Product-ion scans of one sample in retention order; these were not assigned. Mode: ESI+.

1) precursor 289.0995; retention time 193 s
Mass & Relative intensity [%] \\
105.0652 & 5 \\
123.0446 & 11 \\
137.0609 & 5 \\
144.0803 & 4 \\
159.0944 & 4 \\
197.0690 & 5 \\
229.0512 & 16 \\
233.0676 & 5 \\
269.0468 & 5 \\
289.0991 & 100 \\

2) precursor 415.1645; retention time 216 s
Mass & Relative intensity [%] \\
171.0365 & 4 \\
209.0501 & 16 \\
227.0597 & 49 \\
228.0596 & 5 \\
245.0703 & 100 \\
246.0732 & 9 \\
263.0805 & 67 \\
264.0847 & 7 \\
281.0874 & 5 \\
415.1650 & 6 \\

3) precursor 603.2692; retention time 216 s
Mass & Relative intensity [%] \\
227.0600 & 20 \\
245.0706 & 39 \\
246.0727 & 3 \\
263.0809 & 62 \\
264.0844 & 9 \\
281.0929 & 4 \\
415.1650 & 100 \\
416.1678 & 21 \\
417.1676 & 4 \\
433.1766 & 5 \\

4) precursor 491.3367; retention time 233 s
Mass & Relative intensity [%] \\
193.1599 & 8 \\
367.1322 & 6 \\
371.1305 & 7 \\
377.1198 & 5 \\
395.1292 & 18 \\
413.1399 & 23 \\
423.1234 & 100 \\
424.1263 & 10 \\
441.1325 & 12 \\
459.1462 & 11 \\

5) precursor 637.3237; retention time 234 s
Mass & Relative intensity [%] \\
287.1391 & 35 \\
288.1425 & 19 \\
305.1506 & 61 \\
333.0635 & 28 \\
343.1672 & 43 \\
344.1733 & 100 \\
345.1830 & 15 \\
469.2601 & 22 \\
512.2382 & 22 \\
637.3236 & 28 \\

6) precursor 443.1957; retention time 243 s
Mass & Relative intensity [%] \\
140.0706 & 7 \\
160.0988 & 14 \\
223.0691 & 8 \\
241.0782 & 15 \\
259.0855 & 25 \\
277.0962 & 54 \\
302.1950 & 26 \\
315.1344 & 100 \\
316.1382 & 36 \\
426.2810 & 22 \\

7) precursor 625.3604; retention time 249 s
Mass & Relative intensity [%] \\
393.9707 & 3 \\
455.9872 & 2 \\
468.2513 & 3 \\
475.9959 & 3 \\
477.9901 & 5 \\
540.0056 & 14 \\
558.0176 & 4 \\
593.3323 & 3 \\
622.0287 & 100 \\
623.0320 & 25 \\

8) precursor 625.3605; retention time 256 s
Mass & Relative intensity [%] \\
331.9538 & 2 \\
393.9704 & 3 \\
413.9783 & 2 \\
475.9937 & 3 \\
477.9900 & 5 \\
540.0060 & 13 \\
541.0086 & 3 \\
558.0162 & 4 \\
622.0292 & 100 \\
623.0312 & 24 \\

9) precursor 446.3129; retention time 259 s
Mass & Relative intensity [%] \\
119.0873 & 9 \\
121.0664 & 7 \\
133.0652 & 16 \\
136.0606 & 29 \\
142.0867 & 24 \\
160.0975 & 100 \\
161.0971 & 14 \\
251.0687 & 7 \\
291.2006 & 8 \\
332.2070 & 11 \\

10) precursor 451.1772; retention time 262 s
Mass & Relative intensity [%] \\
107.0499 & 31 \\
133.0651 & 100 \\
144.1001 & 12 \\
145.0652 & 42 \\
171.0827 & 15 \\
175.0757 & 28 \\
239.1072 & 17 \\
415.1564 & 22 \\
416.1573 & 15 \\
449.2484 & 20 \\

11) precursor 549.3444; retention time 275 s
Mass & Relative intensity [%] \\
93.0751 & 5 \\
123.0431 & 5 \\
299.1772 & 40 \\
300.1848 & 100 \\
301.1906 & 18 \\
424.2640 & 14 \\
425.2639 & 19 \\
426.2668 & 7 \\
547.3318 & 11 \\
549.3416 & 22 \\

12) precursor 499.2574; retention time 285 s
Mass & Relative intensity [%] \\
251.0965 & 7 \\
269.1064 & 44 \\
270.1137 & 5 \\
287.1174 & 70 \\
288.1211 & 9 \\
305.1280 & 100 \\
306.1314 & 17 \\
307.1332 & 5 \\
323.1377 & 9 \\
499.2572 & 13 \\

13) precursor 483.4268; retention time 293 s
Mass & Relative intensity [%] \\
125.0962 & 8 \\
131.0863 & 6 \\
145.0991 & 8 \\
177.1286 & 6 \\
223.0926 & 9 \\
295.1539 & 7 \\
335.2387 & 7 \\
378.3372 & 15 \\
420.3581 & 14 \\
483.4258 & 100 \\

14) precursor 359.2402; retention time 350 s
Mass & Relative intensity [%] \\
123.1162 & 5 \\
133.0654 & 7 \\
139.0100 & 6 \\
359.2406 & 100 \\

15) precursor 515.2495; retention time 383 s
Mass & Relative intensity [%] \\
123.0431 & 8 \\
137.0610 & 6 \\
197.0798 & 5 \\
209.0802 & 5 \\
237.1121 & 5 \\
297.1684 & 5 \\
391.1833 & 6 \\
397.1977 & 17 \\
409.1962 & 10 \\
513.3560 & 100 \\

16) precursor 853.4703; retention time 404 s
Mass & Relative intensity [%] \\
209.0775 & 3 \\
851.5875 & 2 \\
853.4716 & 100 \\

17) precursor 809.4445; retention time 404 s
Mass & Relative intensity [%] \\
123.0443 & 3 \\
137.0565 & 2 \\
339.1611 & 2 \\
809.4453 & 100 \\

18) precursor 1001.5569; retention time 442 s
Mass & Relative intensity [%] \\
131.0736 & 7 \\
209.0750 & 7 \\
295.1466 & 7 \\
383.1701 & 7 \\
542.0443 & 5 \\
1001.5562 & 100 \\

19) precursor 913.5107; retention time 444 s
Mass & Relative intensity [%] \\
267.1195 & 5 \\
323.1464 & 5 \\
341.1561 & 7 \\
913.5081 & 100 \\

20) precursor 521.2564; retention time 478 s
Mass & Relative intensity [%] \\
123.0415 & 7 \\
164.9223 & 6 \\
195.1030 & 9 \\
237.1133 & 5 \\
253.1176 & 5 \\
333.2075 & 6 \\
433.2009 & 5 \\
519.2582 & 13 \\
519.3806 & 5 \\
521.2576 & 100 \\

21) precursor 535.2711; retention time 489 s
Mass & Relative intensity [%] \\
123.0418 & 4 \\
181.0819 & 3 \\
197.0787 & 4 \\
267.1197 & 3 \\
269.1293 & 3 \\
329.1560 & 2 \\
464.2875 & 2 \\
476.2628 & 3 \\
507.2803 & 3 \\
535.2703 & 100 \\

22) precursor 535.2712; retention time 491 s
Mass & Relative intensity [%] \\
123.0440 & 3 \\
137.0587 & 4 \\
181.0829 & 7 \\
237.1091 & 8 \\
279.1236 & 3 \\
282.2764 & 4 \\
463.2785 & 5 \\
476.2678 & 6 \\
533.3712 & 5 \\
535.2696 & 100 \\

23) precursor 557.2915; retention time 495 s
Mass & Relative intensity [%] \\
123.0428 & 54 \\
137.0585 & 68 \\
181.0851 & 68 \\
195.1013 & 58 \\
209.0737 & 61 \\
235.1365 & 80 \\
237.1081 & 100 \\
255.1214 & 53 \\
295.1537 & 96 \\
367.1887 & 54 \\

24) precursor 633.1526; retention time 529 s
Mass & Relative intensity [%] \\
123.0402 & 7 \\
123.0803 & 6 \\
137.0579 & 5 \\
139.0751 & 5 \\
181.0830 & 7 \\
195.0984 & 5 \\
197.0796 & 5 \\
329.1562 & 7 \\
351.1703 & 5 \\
633.1481 & 100 \\

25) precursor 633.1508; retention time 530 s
Mass & Relative intensity [%] \\
123.0424 & 7 \\
137.0589 & 3 \\
179.0670 & 4 \\
181.0832 & 4 \\
223.0628 & 3 \\
237.1110 & 7 \\
255.1209 & 4 \\
267.1196 & 4 \\
329.1619 & 5 \\
633.1508 & 100 \\

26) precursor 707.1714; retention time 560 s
Mass & Relative intensity [%] \\
123.0424 & 6 \\
137.0595 & 4 \\
181.0863 & 5 \\
237.1076 & 5 \\
251.1262 & 4 \\
255.1191 & 5 \\
295.1512 & 4 \\
356.0746 & 4 \\
705.3641 & 5 \\
707.1703 & 100 \\

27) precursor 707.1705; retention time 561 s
Mass & Relative intensity [%] \\
123.0406 & 6 \\
137.0592 & 8 \\
197.0801 & 6 \\
209.0783 & 7 \\
237.1133 & 6 \\
295.1554 & 7 \\
323.1505 & 5 \\
329.1582 & 7 \\
343.1738 & 6 \\
707.1686 & 100 \\

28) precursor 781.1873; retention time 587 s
Mass & Relative intensity [%] \\
123.0407 & 6 \\
137.0552 & 6 \\
195.0990 & 5 \\
197.0771 & 4 \\
226.9519 & 5 \\
295.1524 & 4 \\
369.1857 & 4 \\
387.2029 & 4 \\
425.2199 & 5 \\
781.1871 & 100 \\

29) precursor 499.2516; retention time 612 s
Mass & Relative intensity [%] \\
123.0416 & 100 \\
137.0580 & 31 \\
179.0677 & 40 \\
181.0849 & 84 \\
197.0794 & 36 \\
209.0798 & 31 \\
237.1087 & 99 \\
251.1243 & 33 \\
255.1227 & 41 \\
295.1535 & 38 \\

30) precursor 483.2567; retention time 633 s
Mass & Relative intensity [%] \\
123.0420 & 80 \\
179.0691 & 38 \\
181.0838 & 61 \\
195.0996 & 47 \\
209.0803 & 28 \\
235.1314 & 25 \\
237.1105 & 100 \\
295.1531 & 65 \\
309.1674 & 29 \\
481.2728 & 29 \\

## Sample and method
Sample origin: Ceratotherium simum simum
Mass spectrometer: maXis
Study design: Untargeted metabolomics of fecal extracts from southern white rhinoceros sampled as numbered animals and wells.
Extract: methanol
Material: feces
Method: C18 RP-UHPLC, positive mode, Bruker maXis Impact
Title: SD Zoo - TheWilds - Maxis
